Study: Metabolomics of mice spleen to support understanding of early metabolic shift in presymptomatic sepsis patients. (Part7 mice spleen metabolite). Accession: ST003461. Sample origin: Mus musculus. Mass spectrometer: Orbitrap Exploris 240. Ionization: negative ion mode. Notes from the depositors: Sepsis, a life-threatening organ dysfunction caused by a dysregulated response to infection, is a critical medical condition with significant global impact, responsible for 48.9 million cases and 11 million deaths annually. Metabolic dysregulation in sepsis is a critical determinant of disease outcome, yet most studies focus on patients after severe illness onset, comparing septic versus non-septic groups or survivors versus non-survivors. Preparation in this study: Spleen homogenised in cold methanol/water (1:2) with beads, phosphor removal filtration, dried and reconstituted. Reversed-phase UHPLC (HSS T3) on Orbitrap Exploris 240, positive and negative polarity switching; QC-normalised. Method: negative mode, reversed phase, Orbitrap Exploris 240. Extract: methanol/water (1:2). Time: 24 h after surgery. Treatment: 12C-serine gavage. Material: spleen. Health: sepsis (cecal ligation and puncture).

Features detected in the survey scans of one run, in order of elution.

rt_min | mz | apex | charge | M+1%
10.12 | 191.932 | 5.1e4 | - | -
10.12 | 216.870 | 3.8e4 | - | -
10.13 | 181.907 | 4.3e4 | - | -
10.16 | 210.867 | 5.6e4 | - | -
10.16 | 305.870 | 3.6e4 | - | -
10.16 | 238.858 | 3.6e4 | - | -
10.17 | 251.938 | 3.7e4 | - | -
10.18 | 200.859 | 1.1e5 | - | -
10.18 | 312.836 | 5.2e4 | - | -
10.18 | 120.908 | 4.3e4 | - | -
10.18 | 235.827 | 4.3e4 | - | -
10.19 | 452.923 | 4.3e4 | - | -
10.19 | 224.909 | 4.1e4 | - | -
10.20 | 604.793 | 5.3e4 | - | -
10.23 | 462.878 | 8.9e4 | - | -
10.25 | 223.901 | 1.3e5 | - | -
10.25 | 271.874 | 4.4e4 | - | -
10.26 | 212.911 | 1.2e5 | - | -
10.26 | 201.867 | 4.3e4 | - | -
10.26 | 321.872 | 4.1e4 | - | -
10.26 | 171.947 | 4.0e4 | - | -
10.26 | 582.881 | 3.9e4 | - | -
10.27 | 219.951 | 1.3e5 | - | -
10.27 | 165.844 | 5.8e4 | - | -
10.27 | 385.163 | 3.9e4 | - | -
10.27 | 173.876 | 3.7e4 | - | -
10.28 | 209.919 | 5.3e4 | - | -
10.28 | 156.895 | 4.4e4 | - | -
10.28 | 162.934 | 4.4e4 | - | -
10.29 | 256.867 | 4.1e4 | - | -
10.29 | 793.690 | 3.9e4 | - | -
10.30 | 672.780 | 4.3e4 | - | -
10.30 | 212.919 | 4.0e4 | - | -
10.30 | 308.864 | 4.0e4 | - | -
10.31 | 292.883 | 3.9e4 | - | -
10.31 | 220.945 | 3.8e4 | - | -
10.31 | 673.742 | 3.7e4 | - | -
10.33 | 299.259 | 4.4e4 | - | -
10.34 | 624.707 | 3.6e4 | - | -
10.35 | 235.827 | 4.3e4 | - | -
10.35 | 141.936 | 3.9e4 | - | -
10.38 | 219.949 | 8.1e4 | - | -
10.40 | 270.971 | 4.6e4 | - | -
10.40 | 165.894 | 3.7e4 | - | -
10.41 | 102.934 | 8.5e4 | - | -
10.41 | 496.790 | 5.4e4 | - | -
10.42 | 619.767 | 5.7e4 | - | -
10.42 | 397.139 | 3.7e4 | - | -
10.44 | 544.818 | 3.8e4 | - | -
10.45 | 669.750 | 4.1e4 | - | -
10.45 | 100.953 | 3.7e4 | - | -
10.46 | 219.951 | 1.0e5 | - | -
10.46 | 156.895 | 3.8e4 | - | -
10.47 | 425.258 | 2.6e5 | 1 | 22
10.49 | 256.868 | 4.6e4 | - | -
10.49 | 289.895 | 4.4e4 | - | -
10.49 | 257.919 | 4.1e4 | - | -
10.49 | 294.880 | 4.0e4 | - | -
10.49 | 678.796 | 4.0e4 | - | -
10.49 | 191.946 | 4.0e4 | - | -
10.49 | 214.880 | 3.7e4 | - | -
10.49 | 541.824 | 3.7e4 | - | -
10.50 | 474.781 | 3.9e4 | - | -
10.51 | 251.938 | 4.4e4 | - | -
10.51 | 496.790 | 3.8e4 | - | -
10.52 | 186.934 | 4.3e4 | - | -
10.53 | 101.981 | 3.7e4 | - | -
10.54 | 155.897 | 4.7e4 | - | -
10.54 | 690.750 | 3.8e4 | - | -
10.58 | 519.778 | 4.1e4 | - | -
10.58 | 507.876 | 3.8e4 | - | -
10.58 | 138.899 | 3.7e4 | - | -
10.59 | 165.894 | 4.1e4 | - | -
10.59 | 451.808 | 3.7e4 | - | -
10.60 | 219.951 | 1.1e5 | - | -
10.60 | 102.934 | 7.6e4 | - | -
10.60 | 89.941 | 3.7e4 | - | -
10.61 | 469.284 | 1.5e5 | 1 | 30
10.61 | 259.872 | 5.9e4 | - | -
10.61 | 285.853 | 4.7e4 | - | -
10.61 | 142.929 | 4.1e4 | - | -
10.62 | 251.914 | 4.1e4 | - | -
10.62 | 669.749 | 3.6e4 | - | -
10.64 | 309.857 | 5.4e4 | - | -
10.64 | 263.866 | 4.4e4 | - | -
10.64 | 305.870 | 3.8e4 | - | -
10.65 | 380.922 | 5.1e4 | - | -
10.65 | 171.947 | 4.2e4 | - | -
10.65 | 114.949 | 4.1e4 | - | -
10.67 | 426.104 | 3.8e4 | - | -
10.69 | 162.934 | 4.3e4 | - | -
10.69 | 550.799 | 3.8e4 | - | -
10.69 | 464.164 | 3.7e4 | - | -
10.71 | 372.901 | 4.4e4 | - | -
10.72 | 513.311 | 1.0e5 | - | -
10.72 | 357.922 | 4.5e4 | - | -
10.72 | 624.754 | 4.2e4 | - | -
10.72 | 530.792 | 4.0e4 | - | -
10.73 | 462.879 | 7.0e4 | - | -
10.73 | 426.829 | 4.5e4 | - | -
10.74 | 793.691 | 4.0e4 | - | -
10.74 | 344.864 | 3.7e4 | - | -
10.75 | 294.880 | 3.9e4 | - | -
10.79 | 172.894 | 4.2e4 | - | -
10.79 | 86.947 | 3.9e4 | - | -
10.79 | 276.896 | 3.8e4 | - | -
10.79 | 244.884 | 3.7e4 | - | -
10.79 | 178.961 | 3.6e4 | - | -
10.80 | 102.934 | 9.3e4 | - | -
10.82 | 321.210 | 7.5e4 | - | -
10.82 | 147.942 | 4.3e4 | - | -
10.83 | 556.720 | 3.9e4 | - | -
10.84 | 557.337 | 6.5e4 | - | -
10.84 | 304.915 | 4.7e4 | - | -
10.85 | 312.836 | 6.6e4 | - | -
10.85 | 142.929 | 4.3e4 | - | -
10.85 | 673.742 | 4.1e4 | - | -
10.85 | 131.944 | 4.1e4 | - | -
10.85 | 202.929 | 3.7e4 | - | -
10.85 | 397.138 | 3.6e4 | - | -
10.86 | 610.810 | 4.7e4 | - | -
10.90 | 462.878 | 8.6e4 | - | -
10.90 | 754.740 | 6.0e4 | - | -
10.90 | 191.932 | 4.5e4 | - | -
10.90 | 544.818 | 3.8e4 | - | -
10.92 | 518.831 | 3.8e4 | - | -
10.93 | 271.874 | 4.3e4 | - | -
10.94 | 200.859 | 1.1e5 | - | -
10.94 | 594.838 | 3.6e4 | - | -
10.95 | 219.951 | 1.1e5 | - | -
10.95 | 182.902 | 3.9e4 | - | -
10.95 | 561.865 | 3.7e4 | - | -
10.96 | 601.363 | 3.9e4 | - | -
10.96 | 496.790 | 3.8e4 | - | -
10.97 | 212.921 | 5.1e4 | - | -
10.97 | 432.182 | 3.6e4 | - | -
10.98 | 166.994 | 3.9e4 | - | -
10.99 | 102.934 | 8.1e4 | - | -
11.01 | 149.004 | 4.5e4 | - | -
11.01 | 224.909 | 4.2e4 | - | -
11.01 | 178.961 | 3.9e4 | - | -
11.02 | 142.929 | 3.6e4 | - | -
11.04 | 146.884 | 4.0e4 | - | -
11.05 | 218.952 | 4.2e4 | - | -
11.05 | 541.824 | 4.0e4 | - | -
11.06 | 582.881 | 3.8e4 | - | -
11.07 | 550.800 | 3.7e4 | - | -
11.08 | 147.939 | 5.0e4 | - | -
11.10 | 518.832 | 4.0e4 | - | -
11.11 | 483.792 | 3.9e4 | - | -
11.13 | 325.907 | 4.6e4 | - | -
11.13 | 324.908 | 3.7e4 | - | -
11.15 | 617.768 | 3.7e4 | - | -
11.18 | 104.929 | 4.6e4 | - | -
11.18 | 598.854 | 4.5e4 | - | -
11.19 | 507.876 | 3.8e4 | - | -
11.22 | 257.920 | 4.6e4 | - | -
11.23 | 251.938 | 4.0e4 | - | -
11.23 | 162.934 | 3.6e4 | - | -
11.25 | 251.915 | 4.9e4 | - | -
11.25 | 452.923 | 4.1e4 | - | -
11.25 | 199.887 | 3.8e4 | - | -
11.26 | 556.720 | 4.1e4 | - | -
11.26 | 165.894 | 3.7e4 | - | -
11.26 | 114.949 | 3.6e4 | - | -
11.27 | 102.934 | 7.3e4 | - | -
11.27 | 411.881 | 6.7e4 | - | -
11.27 | 119.033 | 3.6e4 | - | -
11.28 | 233.890 | 4.2e4 | - | -
11.30 | 191.932 | 6.3e4 | - | -
11.31 | 519.778 | 4.8e4 | - | -
11.31 | 209.919 | 3.9e4 | - | -
11.31 | 147.939 | 3.8e4 | - | -
11.31 | 451.808 | 3.6e4 | - | -
11.32 | 186.934 | 5.0e4 | - | -
11.32 | 216.870 | 4.4e4 | - | -
11.32 | 294.880 | 4.0e4 | - | -
11.34 | 181.907 | 3.7e4 | - | -
11.35 | 464.164 | 4.1e4 | - | -
11.39 | 184.890 | 4.4e4 | - | -
11.39 | 673.743 | 4.0e4 | - | -
11.41 | 318.798 | 3.9e4 | - | -
11.41 | 290.890 | 3.6e4 | - | -
11.43 | 219.951 | 1.1e5 | - | -
11.43 | 340.203 | 4.5e4 | - | -
11.43 | 156.895 | 4.5e4 | - | -
11.43 | 257.920 | 4.2e4 | - | -
11.43 | 756.740 | 4.1e4 | - | -
11.43 | 131.944 | 3.6e4 | - | -
11.44 | 274.960 | 3.9e4 | - | -
11.46 | 223.902 | 1.5e5 | - | -
11.46 | 117.000 | 3.9e4 | - | -
11.48 | 202.929 | 4.1e4 | - | -
11.48 | 517.779 | 3.8e4 | - | -
11.48 | 372.901 | 3.6e4 | - | -
11.49 | 327.831 | 4.8e4 | - | -
11.49 | 464.803 | 4.6e4 | - | -
11.49 | 130.984 | 3.7e4 | - | -
11.49 | 141.936 | 3.6e4 | - | -
11.50 | 219.950 | 1.0e5 | - | -
